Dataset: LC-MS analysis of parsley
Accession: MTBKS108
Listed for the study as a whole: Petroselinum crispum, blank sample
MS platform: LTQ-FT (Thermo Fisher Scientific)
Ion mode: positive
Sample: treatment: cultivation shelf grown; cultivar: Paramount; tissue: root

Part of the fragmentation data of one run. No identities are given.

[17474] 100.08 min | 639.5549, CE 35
- dominant [over 50%]: 621.5818
- intermediate [10 to 50%]: 369.3602	371.3165	387.0860	389.3018	406.9814	581.5279	607.5728	611.5453	620.6840
- minor [up to 10%]: 249.3038	388.0961	406.3278	467.4340	551.4644	563.4973	571.3505	579.3901	593.4901	602.4471	603.4042	622.6744

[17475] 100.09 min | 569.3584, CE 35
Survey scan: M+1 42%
- dominant [over 50%]: 537.4641
- intermediate [10 to 50%]: 379.2720	551.4413
- minor [up to 10%]: 239.1849	263.2244	369.2482	377.2713	390.2416	391.3257	401.3890	405.4296	423.5152	519.4157	520.4030	550.5674

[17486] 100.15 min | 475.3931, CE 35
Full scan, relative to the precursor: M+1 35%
- dominant [over 50%]: 457.4788
- intermediate [10 to 50%]: 167.1628	195.1550	207.1991	209.1436	251.2566	279.2520	305.1716	317.2376	321.0949	335.3367	336.4042	337.3960	345.2489	347.2942	349.2983	363.3761	377.4454	391.4524	419.4616	447.4998	456.6769

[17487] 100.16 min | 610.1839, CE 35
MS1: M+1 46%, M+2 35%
- dominant [over 50%]: 355.1198
- intermediate [10 to 50%]: 266.9773	356.1439
- minor [up to 10%]: 221.1361	268.0707	281.1152	371.0172	592.5826

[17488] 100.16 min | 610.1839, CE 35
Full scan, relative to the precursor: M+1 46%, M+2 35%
- dominant [over 50%]: 355.0837	356.1430
- intermediate [10 to 50%]: 267.0607	268.0162	357.1614
- minor [up to 10%]: 221.0781	222.0932	269.0071	281.0855	282.1116	371.0409	372.0179	577.9673	593.5392	594.5394

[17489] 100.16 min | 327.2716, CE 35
- dominant [over 50%]: 310.3832
- intermediate [10 to 50%]: 250.2560	268.1489	282.2746	286.2857	300.2607	309.7070
- minor [up to 10%]: 116.9568	141.0293	141.9099	145.1509	155.0789	155.8791	216.1486	240.1781	242.1161	249.1923	257.0744	269.1133	284.2130	292.2988	311.2455

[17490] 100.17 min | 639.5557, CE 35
- dominant [over 50%]: 282.3252	594.7274	622.5983	623.6121
- intermediate [10 to 50%]: 370.3391	372.3591	373.3558	389.4324	390.3597	407.1174	407.9617	581.4672	612.5899	613.6539
- minor [up to 10%]: 309.1147	371.2988	406.2289	431.1650	483.3055	541.5346	583.3757	595.6014

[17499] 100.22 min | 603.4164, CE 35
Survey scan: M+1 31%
- dominant [over 50%]: 585.5579
- intermediate [10 to 50%]: 451.2943	584.5457
- minor [up to 10%]: 205.0439	286.3068	312.3715	344.3822	345.3688	361.3234	374.3619	382.3033	425.4724	433.3835	447.3429	449.5244	477.4252	498.4794	526.5468	557.6967	567.5309	568.6158	586.6165

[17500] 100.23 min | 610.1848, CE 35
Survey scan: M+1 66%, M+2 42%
- dominant [over 50%]: 355.1010	356.1157
- intermediate [10 to 50%]: 267.0327	268.0187	357.1977
- minor [up to 10%]: 221.1523	222.2074	269.0186	281.1122	282.1597	283.0867	285.0356	370.9664	372.0759	593.5616	594.6320

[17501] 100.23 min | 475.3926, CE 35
- dominant [over 50%]: 457.5073
- intermediate [10 to 50%]: 317.3872	335.3279	336.2548	337.2489	345.3569	347.3457	349.3094	363.3441	405.3250	415.3024	417.4684	419.3619	447.4923	456.8359
- minor [up to 10%]: 236.9760	253.1380	279.0388	281.2962	323.2161	333.1946	429.2623

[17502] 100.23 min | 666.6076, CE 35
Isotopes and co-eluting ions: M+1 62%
- dominant [over 50%]: 648.5142
- intermediate [10 to 50%]: 325.3227	344.2191	385.2264	413.4952	458.4829	524.2506	527.5402	606.5491	620.7216	631.5641	649.5861	652.5895
- minor [up to 10%]: 353.1436	410.0275	429.2210	440.4985	522.2977	543.3041	590.8980	617.7014	630.5682

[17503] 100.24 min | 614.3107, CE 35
- dominant [over 50%]: 595.4305
- intermediate [10 to 50%]: 356.2730	357.1336	358.2282	553.4495	567.2961	581.7094	585.4504	596.4886	597.5052
- minor [up to 10%]: 282.8552	465.5445	480.8655	513.4066	515.3293	531.5781	541.5668	550.5596	552.4438	555.6545	568.6663	584.2003

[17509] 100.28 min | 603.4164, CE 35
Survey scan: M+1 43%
- dominant [over 50%]: 585.4954
- intermediate [10 to 50%]: 345.3486	409.4175
- minor [up to 10%]: 205.1852	286.2614	343.4199	346.3056	374.0846	388.4572	425.4141	433.4380	449.2892	451.4510	477.4568	508.4929	526.4465	540.6084	557.5475	561.6106	567.4908	568.5124	586.6014

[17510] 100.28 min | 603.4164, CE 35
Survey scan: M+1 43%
- dominant [over 50%]: 585.5392
- intermediate [10 to 50%]: 345.2716	374.2891	409.3584	586.5088
- minor [up to 10%]: 205.1371	286.2933	346.3665	371.2819	375.3728	388.3481	425.3398	446.4900	449.3848	451.4894	477.3024	526.4484	540.5989	557.5860	561.5482	567.5723	568.4745

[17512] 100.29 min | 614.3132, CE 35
- dominant [over 50%]: 595.5837	596.6395
- intermediate [10 to 50%]: 268.1120	283.1082	355.0864	356.1743	357.0891	358.0907	385.1863	415.4265	441.3969	499.3757	511.3624	529.5023	539.3099	541.5836	563.6537	567.4275	568.5661	581.4932	585.4810	597.5371

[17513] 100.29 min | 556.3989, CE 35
- dominant [over 50%]: 537.5991	538.6297
- intermediate [10 to 50%]: 251.2556	313.3057	317.2029	325.9311	344.3359	347.3582	363.2625	450.6750	451.6819	457.3895	467.1126	486.3829	496.5560	498.4258	508.4356	510.2902	512.5165	513.6838	523.4254
- minor [up to 10%]: 402.2830

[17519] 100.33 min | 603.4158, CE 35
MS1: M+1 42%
- dominant [over 50%]: 585.4540
- intermediate [10 to 50%]: 409.3590	451.4708
- minor [up to 10%]: 286.2750	312.2924	343.3710	345.3235	361.3146	371.3370	374.3350	388.3048	425.2997	433.3949	449.2849	477.3618	508.5224	526.5355	557.5243	561.6066	567.3978	568.5358	586.5501

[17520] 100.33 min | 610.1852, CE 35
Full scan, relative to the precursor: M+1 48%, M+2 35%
- dominant [over 50%]: 355.0906
- intermediate [10 to 50%]: 267.0945	281.1823	591.4240
- minor [up to 10%]: 221.1188	284.8643	371.0551	549.4089	550.4678	577.1160	592.4958

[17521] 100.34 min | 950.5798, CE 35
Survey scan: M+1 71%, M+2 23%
- dominant [over 50%]: 891.0138	931.6819	933.4314
- intermediate [10 to 50%]: 526.7488	634.7744	639.5302	695.4432	719.6453	751.6420	770.7982	773.9300	781.7953	803.0109	815.6270	817.7302	862.1835	887.6957	889.7794	905.8448	913.4170	932.2927	934.5693

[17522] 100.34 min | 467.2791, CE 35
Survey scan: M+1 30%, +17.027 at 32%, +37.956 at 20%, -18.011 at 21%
- dominant [over 50%]: 353.1758
- intermediate [10 to 50%]: 421.3225
- minor [up to 10%]: 417.2979	418.3748	439.5157	449.4060

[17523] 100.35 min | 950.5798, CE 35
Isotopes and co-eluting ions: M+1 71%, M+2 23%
- dominant [over 50%]: 933.8857	934.9697
- intermediate [10 to 50%]: 287.1085	352.0583	445.2632	447.7598	488.5046	500.6908	563.8575	591.4157	672.8034	703.5580	718.4416	782.4665	821.5241	840.6783	891.7359	893.7847	905.2319	927.9204	932.7449	935.8623

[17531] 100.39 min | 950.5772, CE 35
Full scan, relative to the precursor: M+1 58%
- dominant [over 50%]: 931.6723
- intermediate [10 to 50%]: 408.3513	465.1919	491.4994	549.5456	629.7540	665.6966	689.5598	697.5302	705.0872	753.5613	754.4031	764.0572	774.7617	787.5499	821.6530	849.4286	872.7222	890.9789	918.8334	932.5394	934.4280

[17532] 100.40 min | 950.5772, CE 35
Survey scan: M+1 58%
- dominant [over 50%]: 431.1015	891.5904	904.4257	932.5405	933.6270	935.0703	935.9914
- intermediate [10 to 50%]: 351.3434	426.6625	509.4845	641.6863	688.6545	691.8069	697.7045	701.5058	745.5913	765.6081	785.0860	794.0984	795.9564	905.5194	907.5066

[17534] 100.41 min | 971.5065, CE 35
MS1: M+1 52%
- dominant [over 50%]: 953.7016
- intermediate [10 to 50%]: 379.9293	384.8652	425.3137	477.4044	497.8959	511.4451	628.8328	654.2961	785.5123	838.4896	924.8846	935.9686	936.7545	952.5564
- minor [up to 10%]: 636.1990	669.0150	751.4564	760.9400	769.3760	816.9648	926.8592

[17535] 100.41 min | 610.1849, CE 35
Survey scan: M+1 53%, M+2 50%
- dominant [over 50%]: 355.1829
- intermediate [10 to 50%]: 267.0084	281.1392	591.4036
- minor [up to 10%]: 221.0677	370.9764	549.4175	576.9511	592.4360

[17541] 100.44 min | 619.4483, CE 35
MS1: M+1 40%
- dominant [over 50%]: 409.3038

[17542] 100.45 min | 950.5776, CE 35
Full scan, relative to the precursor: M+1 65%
- dominant [over 50%]: 931.8262	932.6705	933.7684
- intermediate [10 to 50%]: 354.7939	465.1759	493.4971	523.8860	557.4710	565.4714	569.7990	579.5688	644.7040	663.1962	695.6493	763.9355	769.8006	775.8791	847.5705	892.4791	904.7946	905.5279	913.8253

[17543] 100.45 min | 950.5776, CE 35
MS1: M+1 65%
- dominant [over 50%]: 932.6955	934.5854	936.0488
- intermediate [10 to 50%]: 362.3268	577.1707	668.6269	701.5869	713.3463	742.1604	747.3345	766.7195	778.6228	781.6818	812.5526	865.3654	873.9023	891.7851	893.5424	906.7597	914.5901	915.6981	933.7701

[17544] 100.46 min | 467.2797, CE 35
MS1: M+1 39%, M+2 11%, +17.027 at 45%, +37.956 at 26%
- dominant [over 50%]: 353.1840
- intermediate [10 to 50%]: 421.3070	449.3469
- minor [up to 10%]: 351.2489	418.3650	439.5092

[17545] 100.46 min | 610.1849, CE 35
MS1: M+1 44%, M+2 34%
- dominant [over 50%]: 355.1832
- intermediate [10 to 50%]: 267.1230	549.4083	591.3911	592.4149
- minor [up to 10%]: 221.1149	281.1783	371.1147	421.3339	435.3676	537.4393	550.3796	551.4606	573.5498	577.3228

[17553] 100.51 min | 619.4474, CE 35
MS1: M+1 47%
- dominant [over 50%]: 409.2906

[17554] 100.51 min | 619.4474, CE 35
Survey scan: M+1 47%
- dominant [over 50%]: 409.3030
- minor [up to 10%]: 410.3701

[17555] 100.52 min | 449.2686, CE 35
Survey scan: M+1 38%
- dominant [over 50%]: 299.1534	393.3026	434.2914
- intermediate [10 to 50%]: 233.2339	261.0359	301.0788	311.2087	335.2672	337.2124	351.2255	391.4748	400.3742	403.3625	405.3360	417.3445	418.3468	419.3710	421.4380	431.4326
- minor [up to 10%]: 231.1898	271.1481	365.3183

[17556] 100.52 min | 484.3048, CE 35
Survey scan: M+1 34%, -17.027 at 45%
- dominant [over 50%]: 466.3671
- intermediate [10 to 50%]: 424.3251	442.9577	452.4923
- minor [up to 10%]: 287.1624	295.2994	300.2868	335.3323	342.2644	344.3294	358.1331	382.1836	409.4392	410.3506	412.3550	415.2002	416.1866	423.1390	425.4172	449.0984	455.3683	467.3978

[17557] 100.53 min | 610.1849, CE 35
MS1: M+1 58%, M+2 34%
- dominant [over 50%]: 355.1111
- intermediate [10 to 50%]: 267.0228	356.2018
- minor [up to 10%]: 221.1510	281.1010	371.0129	592.4962	593.4738

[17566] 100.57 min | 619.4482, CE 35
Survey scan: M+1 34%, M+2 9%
- dominant [over 50%]: 409.3120

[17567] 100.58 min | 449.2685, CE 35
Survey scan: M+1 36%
- dominant [over 50%]: 299.2077	393.3143	434.3594
- intermediate [10 to 50%]: 233.2142	261.1821	271.2759	311.1766	337.2937	351.1576	365.3441	391.3400	400.4132	403.3266	418.3056	419.3657	421.3460	431.4203
- minor [up to 10%]: 202.1664	217.1170	287.2406	335.2776	417.3674

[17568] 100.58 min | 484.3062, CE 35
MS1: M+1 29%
- dominant [over 50%]: 466.3210
- intermediate [10 to 50%]: 410.3507	415.1197	416.1815	424.3304	442.9126	465.4515
- minor [up to 10%]: 267.3237	311.2638	312.3438	342.9561	392.3257	409.4725	420.4869	421.4102	426.3557	439.5275	447.3104	452.3264	453.5571	466.9927	469.5482

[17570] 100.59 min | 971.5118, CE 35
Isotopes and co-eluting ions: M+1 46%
- dominant [over 50%]: 808.6181	952.8853	953.7065
- intermediate [10 to 50%]: 379.3893	523.2935	591.6754	627.5707	640.4302	691.3333	741.4803	772.9594	780.5330	804.7867	827.3488	842.4907	859.1895	869.6564	883.6165	911.8741	927.9135	939.8460	954.6182

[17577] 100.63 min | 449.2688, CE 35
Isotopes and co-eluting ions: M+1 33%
- dominant [over 50%]: 299.2321	393.2898	431.3149	434.3340
- intermediate [10 to 50%]: 231.2404	233.1000	271.2197	311.1766	335.0243	337.3024	351.2407	365.2409	389.3799	391.3189	403.3924	405.3277	417.3917	418.3846	419.3629	421.3751
- minor [up to 10%]: 261.1526	407.4807

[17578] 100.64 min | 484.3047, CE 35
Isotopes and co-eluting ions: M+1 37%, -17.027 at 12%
- dominant [over 50%]: 466.4396
- intermediate [10 to 50%]: 415.2422	416.2600	442.8709	455.4277	465.4358
- minor [up to 10%]: 246.2177	311.2971	331.7495	352.3067	379.3905	385.3594	396.4128	409.4940	423.4603	424.3530	426.3698	434.3560	440.3002	441.2979	447.1867	452.4949

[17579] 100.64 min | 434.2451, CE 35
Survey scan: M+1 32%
- dominant [over 50%]: 310.1975	321.1469	337.2273
- intermediate [10 to 50%]: 295.1738	322.1382	323.1878	324.2244	336.1873	349.2436	377.3028	380.1722	391.1832	404.3034	417.3887	419.3596
- minor [up to 10%]: 297.2164	335.2212	338.1797	363.2841	403.3318	405.4236	418.4073

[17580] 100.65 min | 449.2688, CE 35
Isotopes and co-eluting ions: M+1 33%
- dominant [over 50%]: 299.1487	337.3091	351.2101	418.3312	419.3700	431.3471
- intermediate [10 to 50%]: 232.9878	271.1770	300.2303	311.1891	389.3810	390.4205	391.3409	393.3027	394.2850	417.3549	420.3564	421.3488	422.3465	432.3431	434.2811	435.3811

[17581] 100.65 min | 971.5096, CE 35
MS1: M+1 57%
- dominant [over 50%]: 952.6972
- intermediate [10 to 50%]: 345.2540	397.3622	628.6979	641.1393	642.5850	678.6083	697.4999	716.5457	741.3436	743.4903	759.7875	768.6418	785.8984	790.2463	808.4877	857.5154	925.3394	928.8569	953.7672	954.7867	971.4991

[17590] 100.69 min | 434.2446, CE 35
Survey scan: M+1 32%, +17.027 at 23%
- dominant [over 50%]: 310.1787	321.1881	337.2267
- intermediate [10 to 50%]: 295.1653	297.1469	322.2456	323.2179	324.2390	335.1909	336.2567	349.2200	380.1662	391.3532	403.3274	404.3153	417.2979
- minor [up to 10%]: 338.2762	363.1972	377.1768	405.3579	418.3013	419.4078

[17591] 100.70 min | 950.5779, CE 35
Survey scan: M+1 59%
- dominant [over 50%]: 936.0020
- intermediate [10 to 50%]: 697.7805	701.3588	933.9785	935.2793
- minor [up to 10%]: 429.4616	431.3010	432.2872	449.3180	683.4897	696.9479	769.7437	797.6066	889.8146	892.5578	908.5862

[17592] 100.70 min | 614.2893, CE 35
- dominant [over 50%]: 357.1176	595.5707
- intermediate [10 to 50%]: 255.1154	269.0561	284.1857	349.2999	355.0499	356.0982	358.1437	409.3575	415.3793	445.4361	497.4194	552.9149	553.5439	555.5421	567.4940	569.5719	577.3646	581.4654	596.4572	597.4600

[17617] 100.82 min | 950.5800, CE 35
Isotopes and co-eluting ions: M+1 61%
- dominant [over 50%]: 701.6552	891.9527	931.8707
- intermediate [10 to 50%]: 419.2981	448.1545	518.1807	526.2831	591.4478	605.7162	661.7031	697.4011	738.8694	769.7540	779.8405	781.5291	803.7336	846.2534	889.5040	914.9543	917.4305	932.8466	933.8458

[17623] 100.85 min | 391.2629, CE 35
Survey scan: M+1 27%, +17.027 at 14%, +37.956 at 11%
- dominant [over 50%]: 229.0726	363.3873
- intermediate [10 to 50%]: 159.0788	161.1200	183.1087	201.1950	207.1628	211.1401	225.1788	231.1531	257.1781	281.2860	283.2423	297.1418	307.1589	333.3282	373.3407
- minor [up to 10%]: 173.0984	197.0670	335.2570	345.3923	347.3927

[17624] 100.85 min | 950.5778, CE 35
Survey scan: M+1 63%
- dominant [over 50%]: 575.4849	932.7133
- intermediate [10 to 50%]: 313.2670	383.3162	495.8237	529.3771	562.4857	605.5761	629.6806	689.8681	752.6812	799.9241	838.1995	848.3817	887.1752	889.5926	890.9189	904.3267	916.0448	931.4134	932.0604	934.0001

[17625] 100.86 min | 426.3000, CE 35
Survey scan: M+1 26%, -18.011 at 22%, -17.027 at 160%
- dominant [over 50%]: 407.3830	408.3683
- intermediate [10 to 50%]: 181.0632	291.3357	297.2623	301.3014	365.4410	366.3648	369.9167	381.3131	389.3707	390.4255	391.4046	393.2764	394.4116	397.4164	398.4403	409.3649
- minor [up to 10%]: 196.0425	252.3021	268.1529	295.1489

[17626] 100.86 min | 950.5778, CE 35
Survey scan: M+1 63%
- dominant [over 50%]: 932.6452
- intermediate [10 to 50%]: 431.3243	432.9188	449.1323	454.8651	521.4820	563.5625	573.7641	593.4925	688.7040	701.7150	708.4483	786.3047	815.8727	821.8195	884.3127	890.7045	898.2346	906.6335	933.8098	934.9288	935.9420

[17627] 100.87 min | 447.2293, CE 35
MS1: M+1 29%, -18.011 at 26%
- dominant [over 50%]: 387.2488	429.3966
- intermediate [10 to 50%]: 139.0312	348.4059	389.3326	401.3488	411.2083	415.1097	418.3017	431.0569
- minor [up to 10%]: 149.0440	249.0338	303.2410	309.0145	365.3574	383.1658	385.2509	396.4772	397.3304	410.3957	414.1026	430.3709

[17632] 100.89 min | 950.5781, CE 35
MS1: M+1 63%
- dominant [over 50%]: 931.8978	932.6793
- intermediate [10 to 50%]: 347.0816	361.1693	472.2375	497.5047	616.5635	621.6965	641.9385	663.7986	698.9052	700.4713	754.3142	769.8557	819.5472	831.3464	849.9393	877.3148	896.5897	906.7771	913.5939	933.9345

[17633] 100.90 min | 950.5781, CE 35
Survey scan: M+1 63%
- dominant [over 50%]: 933.0703	933.9214	935.8044
- intermediate [10 to 50%]: 337.1851	431.2384	433.2988	589.6158	697.0595	705.6848	716.2408	755.2123	770.6305	774.1292	793.7918	873.7083	889.7930	891.7563	905.5801	915.7706	918.7571	920.1215	935.0568

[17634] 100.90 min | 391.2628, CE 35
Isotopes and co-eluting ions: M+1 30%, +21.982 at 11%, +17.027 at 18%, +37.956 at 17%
- dominant [over 50%]: 229.1605	281.2310	307.2086	363.3060	364.3052
- intermediate [10 to 50%]: 159.0553	161.1476	183.0759	201.1156	225.1853	226.1270	230.1075	231.1758	257.3142	282.1804	283.1702	284.2544	297.2664	298.2469	308.2002	373.3422	374.3830

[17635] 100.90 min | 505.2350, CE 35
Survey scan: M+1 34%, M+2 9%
- dominant [over 50%]: 486.5522	487.3273
- intermediate [10 to 50%]: 247.2225	299.1270	301.1168	345.1142	373.2816	385.3180	403.3580	419.3695	420.2095	429.4551	433.5065	441.0237	443.3576	445.5086	447.5254	462.3108	468.4048	469.2666	471.4813	477.5547

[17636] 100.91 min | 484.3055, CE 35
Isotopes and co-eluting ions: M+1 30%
- dominant [over 50%]: 467.4431
- intermediate [10 to 50%]: 307.0792	343.2956	369.4341	387.4321	401.4708	415.2742	421.0260	425.4278	427.3351	439.3571	441.3668	443.4969	453.4741	457.4693	470.3277
- minor [up to 10%]: 207.2614	257.3130	289.2699	389.1442	393.2863	435.4774

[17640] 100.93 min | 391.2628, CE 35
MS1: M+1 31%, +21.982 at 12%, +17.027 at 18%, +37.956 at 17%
- dominant [over 50%]: 229.1363	281.1660	307.2015	363.3367	364.3062
- intermediate [10 to 50%]: 158.9967	161.0403	183.1567	197.1170	201.2450	211.1010	225.1495	226.0839	230.0956	282.2035	283.1996	284.1714	297.2104	298.3029	308.2063	373.3610	374.2803

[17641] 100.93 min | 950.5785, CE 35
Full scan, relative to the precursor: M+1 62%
- dominant [over 50%]: 431.2238	933.3306	936.0792
- intermediate [10 to 50%]: 369.3990	476.2307	525.3690	577.4958	590.4423	623.5812	633.3715	697.6806	698.9468	701.8746	741.7159	763.4310	784.0024	793.1868	865.5731	915.5989	932.1727	933.9752	935.1646
